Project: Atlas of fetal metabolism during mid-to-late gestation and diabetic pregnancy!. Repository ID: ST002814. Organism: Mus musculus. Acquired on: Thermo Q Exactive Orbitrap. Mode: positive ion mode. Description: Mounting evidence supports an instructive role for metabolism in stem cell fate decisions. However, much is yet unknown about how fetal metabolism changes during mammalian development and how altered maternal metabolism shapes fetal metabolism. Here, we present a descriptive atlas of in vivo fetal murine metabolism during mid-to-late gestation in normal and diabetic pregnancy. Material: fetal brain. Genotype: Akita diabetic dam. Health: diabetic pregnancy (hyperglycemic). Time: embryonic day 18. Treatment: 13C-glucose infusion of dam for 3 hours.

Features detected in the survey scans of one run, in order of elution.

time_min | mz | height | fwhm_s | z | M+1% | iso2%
9.93 | 384.0703 | 2.1e4 | 16 | - | - | -
9.93 | 425.0431 | 1.9e4 | 13 | - | - | -
9.93 | 451.1659 | 1.8e4 | 16 | - | - | -
9.93 | 468.0981 | 1.3e4 | 16 | - | - | -
9.93 | 168.1229 | 1.2e4 | 133 | - | - | -
9.93 | 131.1067 | 1.1e4 | 412 | - | - | -
9.99 | 265.0557 | 5.2e4 | 29 | - | - | -
9.99 | 187.0001 | 4.3e4 | 23 | - | - | -
9.99 | 349.0612 | 4.1e4 | 16 | - | - | -
9.99 | 284.1962 | 4.1e4 | 86 | - | - | -
9.99 | 447.0384 | 3.0e4 | 16 | - | - | -
9.99 | 426.0064 | 2.3e4 | 16 | - | - | -
9.99 | 204.0268 | 2.0e4 | 19 | - | - | -
9.99 | 248.1697 | 1.8e4 | 170 | - | - | -
9.99 | 118.1202 | 9.7e3 | 46 | - | - | -
9.99 | 224.1280 | 8.8e3 | 130 | - | - | -
10.04 | 291.0819 | 1.0e5 | 16 | - | - | -
10.04 | 290.0977 | 8.4e4 | 23 | - | - | -
10.04 | 192.0501 | 8.3e4 | 19 | - | - | -
10.04 | 203.1831 | 2.9e4 | 56 | - | - | -
10.04 | 342.2014 | 2.2e4 | 109 | - | - | -
10.04 | 404.2020 | 1.5e4 | 13 | - | - | -
10.09 | 538.1669 | 1.8e5 | 26 | - | - | -
10.09 | 746.0965 | 3.7e4 | 20 | 1 | 36 | -
10.09 | 313.0636 | 3.5e4 | 17 | - | - | -
10.09 | 212.0506 | 2.7e4 | 10 | - | - | -
10.09 | 330.0724 | 2.4e4 | 136 | - | - | -
10.09 | 204.1472 | 2.1e4 | 26 | - | - | -
10.09 | 207.1241 | 1.3e4 | 154 | - | - | -
10.09 | 173.0920 | 1.2e4 | 421 | - | - | -
10.15 | 399.1438 | 6.6e4 | 26 | - | - | -
10.15 | 301.1519 | 6.6e4 | 20 | - | - | -
10.15 | 537.0979 | 5.5e4 | 20 | 2 | 43 | -
10.15 | 316.1612 | 2.2e4 | 61 | - | - | -
10.15 | 917.2483 | 2.1e4 | 13 | - | - | -
10.20 | 308.0814 | 2.0e5 | 17 | 2 | 22 | -
10.20 | 212.0907 | 1.7e5 | 71 | - | - | -
10.20 | 309.1650 | 1.6e5 | 23 | 1 | 16 | -
10.20 | 238.0376 | 1.2e5 | 20 | - | - | -
10.20 | 355.0182 | 6.7e4 | 17 | - | - | -
10.20 | 372.0447 | 3.9e4 | 17 | - | - | -
10.20 | 824.2459 | 3.6e4 | 17 | - | - | -
10.20 | 919.7354 | 3.5e4 | 13 | - | - | -
10.20 | 754.1770 | 2.2e4 | 20 | - | - | -
10.20 | 484.1157 | 2.1e4 | 17 | - | - | -
10.20 | 246.1332 | 2.0e4 | 156 | - | - | -
10.20 | 828.7566 | 1.7e4 | 23 | - | - | -
10.20 | 153.2878 | 1.6e4 | 13 | - | - | -
10.20 | 104.0825 | 1.6e4 | 26 | - | - | -
10.20 | 171.1718 | 1.2e4 | 26 | - | - | -
10.20 | 691.1349 | 1.1e4 | 13 | - | - | -
10.20 | 304.2477 | 1.1e4 | 126 | - | - | -
10.20 | 213.1314 | 1.1e4 | 39 | - | - | -
10.20 | 114.0552 | 1.0e4 | 124 | - | - | -
10.20 | 183.1016 | 8.0e3 | 104 | - | - | -
10.26 | 188.1155 | 1.3e5 | 13 | - | - | -
10.26 | 590.0883 | 1.1e5 | 20 | 1 | 19 | -
10.26 | 250.0505 | 1.0e5 | 23 | - | - | -
10.26 | 375.2230 | 8.4e4 | 17 | 1 | 18 | -
10.26 | 613.1982 | 8.2e4 | 17 | - | - | -
10.26 | 147.1127 | 7.7e4 | 39 | - | - | -
10.26 | 277.1025 | 6.7e4 | 17 | - | - | -
10.26 | 651.1094 | 6.6e4 | 20 | 1 | 33 | 20
10.26 | 669.0777 | 6.6e4 | 17 | 1 | 51 | 53
10.26 | 146.1651 | 4.5e4 | 23 | - | - | -
10.26 | 657.1218 | 3.9e4 | 23 | - | - | -
10.26 | 612.7479 | 3.2e4 | 17 | - | - | -
10.26 | 930.2230 | 3.1e4 | 13 | 2 | 83 | -
10.26 | 70.5707 | 2.9e4 | 20 | - | - | -
10.26 | 749.0798 | 2.4e4 | 23 | - | - | -
10.26 | 632.1319 | 2.3e4 | 13 | - | - | -
10.26 | 968.7219 | 1.9e4 | 13 | - | - | -
10.26 | 315.1853 | 1.3e4 | 17 | - | - | -
10.26 | 166.0974 | 1.2e4 | 162 | - | - | -
10.26 | 89.1078 | 1.0e4 | 17 | - | - | -
10.26 | 217.0817 | 9.7e3 | 58 | - | - | -
10.26 | 167.1066 | 9.2e3 | 30 | - | - | -
10.26 | 284.2945 | 8.3e3 | 57 | - | - | -
10.31 | 212.1755 | 1.4e5 | 43 | 1 | 8 | -
10.31 | 382.1998 | 4.0e4 | 30 | - | - | -
10.31 | 212.1389 | 3.0e4 | 50 | - | - | -
10.31 | 612.1261 | 2.9e4 | 17 | - | - | -
10.31 | 236.0728 | 1.8e4 | 425 | - | - | -
10.31 | 364.0451 | 1.8e4 | 20 | - | - | -
10.31 | 556.1369 | 1.5e4 | 13 | - | - | -
10.31 | 612.0706 | 1.2e4 | 17 | - | - | -
10.31 | 152.0705 | 9.3e3 | 120 | - | - | -
10.37 | 86.0606 | 1.2e5 | 34 | - | - | -
10.37 | 733.1066 | 6.6e4 | 23 | 1 | 36 | 23
10.37 | 245.0764 | 4.3e4 | 16 | - | - | -
10.37 | 270.0577 | 1.9e4 | 13 | - | - | -
10.37 | 755.0895 | 1.7e4 | 13 | - | - | -
10.37 | 388.1090 | 1.6e4 | 16 | - | - | -
10.37 | 332.0531 | 1.1e4 | 113 | - | - | -
10.37 | 317.1535 | 8.9e3 | 47 | - | - | -
10.37 | 106.0502 | 7.2e3 | 20 | - | - | -
10.43 | 711.1252 | 1.7e5 | 16 | 1 | 25 | 16
10.43 | 248.0761 | 8.7e4 | 20 | - | - | -
10.43 | 249.0713 | 4.4e4 | 20 | - | - | -
10.43 | 285.0689 | 1.9e4 | 17 | - | - | -
10.43 | 831.0750 | 1.4e4 | 13 | - | - | -
10.43 | 387.1391 | 1.3e4 | 30 | - | - | -
10.43 | 177.1484 | 7.6e3 | 91 | - | - | -
10.43 | 160.1331 | 6.1e3 | 87 | - | - | -
10.48 | 257.1531 | 1.1e5 | 94 | 1 | 10 | -
10.48 | 244.0232 | 1.9e4 | 24 | - | - | -
10.48 | 164.9204 | 1.8e4 | 17 | - | - | -
10.48 | 202.9972 | 1.1e4 | 14 | - | - | -
10.48 | 354.0251 | 8.8e3 | 14 | - | - | -
10.48 | 201.1594 | 7.3e3 | 91 | - | - | -
10.54 | 142.9385 | 7.5e4 | 20 | - | - | -
10.54 | 198.9432 | 2.1e4 | 24 | - | - | -
10.54 | 260.0010 | 2.1e4 | 20 | - | - | -
10.54 | 158.9124 | 1.6e4 | 14 | - | - | -
10.54 | 224.9787 | 1.5e4 | 20 | - | - | -
10.54 | 183.9652 | 1.4e4 | 14 | - | - | -
10.54 | 338.0297 | 1.4e4 | 14 | - | - | -
10.54 | 397.1020 | 1.3e4 | 17 | - | - | -
10.54 | 270.1807 | 1.1e4 | 48 | - | - | -
10.54 | 95.0608 | 1.1e4 | 136 | - | - | -
10.54 | 277.0316 | 1.1e4 | 21 | - | - | -
10.54 | 294.0579 | 9.6e3 | 14 | - | - | -
10.54 | 262.1433 | 9.3e3 | 104 | - | - | -
10.54 | 290.0720 | 9.0e3 | 30 | - | - | -
10.54 | 299.0134 | 7.7e3 | 17 | - | - | -
10.59 | 506.9583 | 6.2e4 | 24 | - | - | -
10.59 | 218.1499 | 8.9e3 | 27 | - | - | -
10.59 | 524.9550 | 8.8e3 | 21 | - | - | -
10.59 | 206.1023 | 7.5e3 | 90 | - | - | -
10.59 | 200.1280 | 6.7e3 | 91 | - | - | -
10.66 | 484.9747 | 8.6e4 | 21 | 1 | 9 | -
10.66 | 466.0127 | 8.5e4 | 24 | - | - | -
10.66 | 547.9708 | 6.1e4 | 24 | 1 | 25 | 14
10.66 | 523.9707 | 4.2e4 | 24 | 1 | 24 | -
10.66 | 205.1295 | 3.4e4 | 27 | - | - | -
10.66 | 506.9429 | 2.1e4 | 24 | - | - | -
10.66 | 487.9953 | 1.6e4 | 24 | - | - | -
10.66 | 189.1894 | 1.5e4 | 31 | - | - | -
10.66 | 528.9410 | 1.4e4 | 24 | - | - | -
10.66 | 152.0559 | 1.4e4 | 24 | - | - | -
10.66 | 563.9483 | 1.4e4 | 24 | - | - | -
10.66 | 564.9973 | 1.4e4 | 24 | - | - | -
10.66 | 507.0270 | 1.3e4 | 24 | - | - | -
10.66 | 522.0081 | 1.2e4 | 21 | - | - | -
10.66 | 655.1182 | 1.0e4 | 21 | - | - | -
10.71 | 211.0642 | 1.0e5 | 17 | - | - | -
10.71 | 212.0683 | 9.8e4 | 17 | 1 | 26 | -
10.71 | 298.1868 | 6.4e4 | 48 | 1 | 11 | -
10.71 | 218.0259 | 5.1e4 | 17 | - | - | -
10.71 | 268.0658 | 4.9e4 | 18 | - | - | -
10.71 | 212.1251 | 4.0e4 | 24 | - | - | -
10.71 | 296.0972 | 4.0e4 | 17 | - | - | -
10.71 | 232.9967 | 3.0e4 | 17 | - | - | -
10.71 | 193.0341 | 2.9e4 | 17 | - | - | -
10.71 | 299.0627 | 2.9e4 | 21 | 1 | 31 | -
10.71 | 190.1568 | 2.6e4 | 24 | - | - | -
10.71 | 224.0761 | 2.0e4 | 17 | - | - | -
10.71 | 269.0693 | 2.0e4 | 14 | - | - | -
10.71 | 219.0296 | 1.7e4 | 14 | - | - | -
10.71 | 147.0287 | 1.6e4 | 21 | - | - | -
10.71 | 254.1608 | 1.4e4 | 28 | - | - | -
10.71 | 239.0950 | 1.3e4 | 14 | - | - | -
10.71 | 270.0727 | 1.3e4 | 14 | - | - | -
10.71 | 233.1493 | 1.1e4 | 17 | - | - | -
10.71 | 164.1281 | 9.3e3 | 45 | - | - | -
10.71 | 299.0536 | 9.3e3 | 17 | - | - | -
10.71 | 118.0518 | 9.1e3 | 62 | - | - | -
10.77 | 216.0192 | 2.0e5 | 17 | - | - | -
10.77 | 217.0226 | 1.8e5 | 17 | - | - | -
10.77 | 230.9899 | 1.0e5 | 17 | - | - | -
10.77 | 297.0563 | 7.6e4 | 21 | - | - | -
10.77 | 236.9979 | 4.1e4 | 28 | - | - | -
10.77 | 238.0918 | 3.9e4 | 21 | - | - | -
10.77 | 189.2301 | 3.8e4 | 21 | - | - | -
10.77 | 264.0710 | 3.5e4 | 17 | - | - | -
10.77 | 231.9931 | 3.3e4 | 17 | - | - | -
10.77 | 256.0297 | 3.2e4 | 24 | - | - | -
10.77 | 298.0596 | 2.8e4 | 21 | - | - | -
10.77 | 278.0116 | 1.7e4 | 24 | - | - | -
10.77 | 243.1370 | 1.7e4 | 68 | - | - | -
10.77 | 286.0529 | 1.7e4 | 14 | - | - | -
10.77 | 274.0400 | 1.4e4 | 17 | - | - | -
10.77 | 238.0013 | 1.3e4 | 28 | - | - | -
10.77 | 258.0364 | 1.3e4 | 17 | - | - | -
10.77 | 313.0336 | 1.0e4 | 17 | - | - | -
10.77 | 144.1382 | 8.2e3 | 31 | - | - | -
10.77 | 242.1576 | 8.1e3 | 51 | - | - | -
10.77 | 243.0261 | 6.7e3 | 21 | - | - | -
10.83 | 606.0833 | 8.8e4 | 21 | 1 | 35 | 27
10.83 | 185.1284 | 2.5e4 | 31 | - | - | -
10.83 | 189.2267 | 2.3e4 | 28 | - | - | -
10.83 | 609.0931 | 2.2e4 | 14 | - | - | -
10.83 | 368.0406 | 1.7e4 | 21 | - | - | -
10.83 | 628.0664 | 1.5e4 | 14 | - | - | -
10.83 | 612.1034 | 1.2e4 | 14 | - | - | -
10.83 | 239.0044 | 1.1e4 | 28 | - | - | -
10.83 | 354.0063 | 8.9e3 | 21 | - | - | -
10.83 | 192.1674 | 8.0e3 | 110 | - | - | -
10.83 | 112.0508 | 7.0e3 | 90 | - | - | -
10.83 | 187.0964 | 6.4e3 | 80 | - | - | -
